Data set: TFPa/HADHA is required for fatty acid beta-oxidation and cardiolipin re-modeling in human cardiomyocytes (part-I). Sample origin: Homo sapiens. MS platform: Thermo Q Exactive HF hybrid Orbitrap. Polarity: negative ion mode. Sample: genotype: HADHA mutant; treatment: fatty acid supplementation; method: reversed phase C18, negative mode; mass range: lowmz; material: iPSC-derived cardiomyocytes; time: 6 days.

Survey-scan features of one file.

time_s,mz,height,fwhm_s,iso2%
283,473.2822,1.6e5,7,-
284,269.0883,3.6e5,10,-
284,304.2428,3.1e5,3,-
284,824.5453,2.3e5,3,-
284,714.5541,2.2e5,2,-
285,773.5827,9.1e5,3,8
285,212.1298,8.0e5,10,-
285,373.3141,7.5e5,3,-
285,101.5098,7.4e5,3,-
285,789.5275,5.7e5,3,-
285,230.0488,5.1e5,4,-
285,101.6213,4.3e5,3,-
285,112.9844,3.9e5,3,-
285,188.9710,3.4e5,3,-
285,166.9828,3.0e5,3,-
285,805.5512,3.0e5,2,-
285,723.4993,2.9e5,3,-
285,226.0901,2.6e5,4,-
285,673.4819,2.6e5,4,-
285,297.1529,2.5e5,4,-
285,563.2287,2.5e5,2,-
285,445.3538,2.4e5,8,-
285,228.3957,2.3e5,2,-
285,146.9649,2.2e5,2,-
285,405.2678,2.2e5,2,-
285,697.4818,1.9e5,2,-
285,702.5451,1.8e5,3,-
285,647.4663,1.8e5,3,-
285,825.5613,1.7e5,3,-
285,101.5119,1.6e5,3,-
285,529.4503,1.5e5,2,-
285,199.0064,1.4e5,5,-
285,560.2286,1.3e5,2,-
285,339.2000,8.7e5,4,-
285,115.9195,8.2e5,6,-
285,771.5164,6.4e5,2,-
285,101.9325,5.9e5,5,-
285,117.9275,4.3e5,3,-
285,128.0341,3.3e5,3,-
285,202.9867,3.1e5,5,-
285,166.0321,3.1e5,4,-
285,876.5734,3.1e5,3,-
285,416.2840,2.9e5,3,-
285,784.5512,2.3e5,2,-
285,577.4152,2.2e5,7,-
285,875.5673,2.2e5,4,-
285,705.5536,2.1e5,2,-
285,673.4185,1.8e5,6,-
285,561.2284,1.8e5,3,-
285,220.9707,1.7e5,2,-
286,293.1758,8.2e5,18,-
286,799.5504,4.8e5,4,-
286,508.3497,2.2e5,6,-
286,681.5089,2.0e5,4,-
286,220.0197,3.7e5,2,-
286,766.5158,3.6e5,2,47
286,828.5843,2.5e5,3,-
286,155.0008,1.3e5,5,-
286,533.4064,1.1e5,4,-
287,507.3748,7.9e5,8,-
287,136.8905,5.7e5,1,-
287,144.0556,2.8e5,30,-
287,383.1747,2.4e5,8,-
287,107.0239,2.1e5,4,-
287,286.1115,2.0e5,9,-
287,135.8937,1.7e5,1,-
287,256.0830,1.4e5,4,-
287,403.3068,1.4e5,4,-
287,132.0556,2.9e5,28,-
287,302.0887,2.2e5,4,-
287,824.5831,1.9e5,2,-
287,171.1381,1.3e5,2,-
287,272.0961,1.2e5,2,-
287,269.2125,1.1e5,4,-
287,221.8916,4.3e5,5,-
287,969.5703,3.1e5,3,-
287,987.4920,1.8e5,2,-
287,171.0665,1.5e5,7,-
287,345.1372,1.5e5,2,-
287,955.5542,1.3e5,2,-
287,146.0236,1.2e5,11,-
287,339.2328,1.1e5,3,-
288,221.8984,2.3e5,6,-
288,222.1425,2.0e5,5,-
288,114.9350,1.9e5,5,-
289,211.2296,1.7e5,5,-
289,212.9243,1.5e5,5,-
289,212.0999,1.5e5,5,-
290,389.2911,1.3e5,2,-
290,837.5503,8.3e5,4,-
290,568.4953,2.5e5,3,-
290,816.5330,1.5e5,5,-
290,135.0346,1.5e5,3,-
290,908.5649,1.2e5,4,-
290,136.8906,1.1e5,2,-
291,763.5985,6.3e5,4,16
291,210.1442,2.1e5,3,-
291,766.5395,1.5e5,4,-
291,749.5827,1.2e5,3,-
291,210.1504,1.2e5,4,-
291,701.5132,1.5e5,2,-
291,341.1278,1.4e5,15,-
292,760.5141,1.7e5,3,-
292,131.0351,1.2e5,9,-
292,673.4819,2.5e5,7,-
292,772.5302,1.3e5,2,-
293,758.5789,2.2e5,4,-
293,212.0524,1.2e5,4,-
293,212.0191,8.4e5,6,-
293,198.0587,1.4e5,13,-
293,331.2670,1.2e5,4,-
293,212.0480,1.2e5,11,-
294,215.8974,1.7e5,16,-
294,749.5235,1.3e5,4,-
294,135.0345,1.5e5,3,-
295,212.1326,8.1e5,4,-
295,762.5304,5.2e5,4,-
295,688.4935,3.9e5,4,-
295,792.5319,1.1e5,3,-
296,796.5512,3.3e5,3,-
296,204.1442,2.9e5,4,-
296,742.5389,2.0e5,3,-
296,481.3307,1.7e5,4,-
296,204.1501,1.7e5,4,-
296,116.9273,1.5e5,2,-
296,115.0289,1.2e5,3,-
296,772.5309,1.2e5,3,-
297,594.5107,7.1e5,3,-
297,775.5982,5.2e5,4,-
297,873.5882,3.2e5,3,-
297,901.5830,3.1e5,2,-
297,892.6095,3.0e5,3,-
297,580.4951,2.6e5,3,-
297,799.5509,2.0e5,2,-
297,393.2950,1.9e5,2,-
297,811.5321,1.8e5,5,-
297,898.5796,1.6e5,4,-
297,204.3952,1.5e5,3,-
297,884.5648,1.3e5,4,-
297,794.5345,1.3e5,4,-
297,197.1363,3.4e5,3,-
297,890.5852,2.7e5,2,-
297,197.1420,1.8e5,3,-
297,197.3872,1.4e5,2,-
298,465.3254,1.4e5,5,-
298,239.0952,1.2e5,2,-
298,304.2415,1.2e5,3,-
298,212.1288,7.3e5,5,-
298,199.1699,1.2e5,4,-
299,214.0805,6.3e5,9,-
299,212.0488,1.3e5,6,-
299,212.0173,8.4e5,10,-
299,187.6345,1.9e5,4,-
299,749.1571,1.3e5,2,-
300,849.4597,4.6e5,4,25
300,212.0900,4.4e5,129,-
300,187.3836,4.4e5,5,-
300,187.3889,2.3e5,4,-
300,212.0964,1.6e5,9,-
300,212.0556,2.8e5,18,-
300,688.4926,1.7e5,4,-
300,734.5142,1.1e5,4,-
302,508.3757,1.8e5,8,-
302,223.0278,5.3e5,3,-
302,297.0471,2.8e5,3,-
302,240.0586,2.5e5,3,-
302,951.2356,2.4e5,3,85
302,135.0347,1.9e5,3,-
302,166.0396,1.7e5,2,-
302,847.5303,1.5e5,2,-
302,149.0085,1.4e5,2,-
302,543.4664,8.9e5,3,37
302,826.5596,5.1e5,4,-
302,667.4730,3.8e5,4,-
302,109.0395,3.3e5,20,-
302,507.4892,2.9e5,3,-
302,863.5661,2.6e5,5,-
302,311.1687,2.0e5,4,-
302,241.0561,1.9e5,3,-
302,836.5442,1.9e5,12,-
302,191.1310,1.7e5,4,-
302,846.5280,1.6e5,4,-
302,403.3065,1.5e5,3,-
302,141.8778,1.2e5,3,-
303,120.0555,4.1e5,31,-
303,810.5283,3.5e5,9,-
303,212.0933,3.0e5,19,-
303,434.3383,2.0e5,14,-
303,852.5766,1.8e5,3,-
303,208.3535,1.5e5,2,-
303,420.3229,1.3e5,3,-
303,133.0396,1.2e5,6,-
304,792.5482,2.6e5,4,-
304,211.2286,2.2e5,4,-
304,212.9270,2.2e5,5,-
304,215.8989,1.6e5,12,-
304,134.0712,1.1e5,8,-
304,212.0590,3.8e5,26,-
304,156.0557,1.5e5,4,-
304,521.3852,1.4e5,5,-
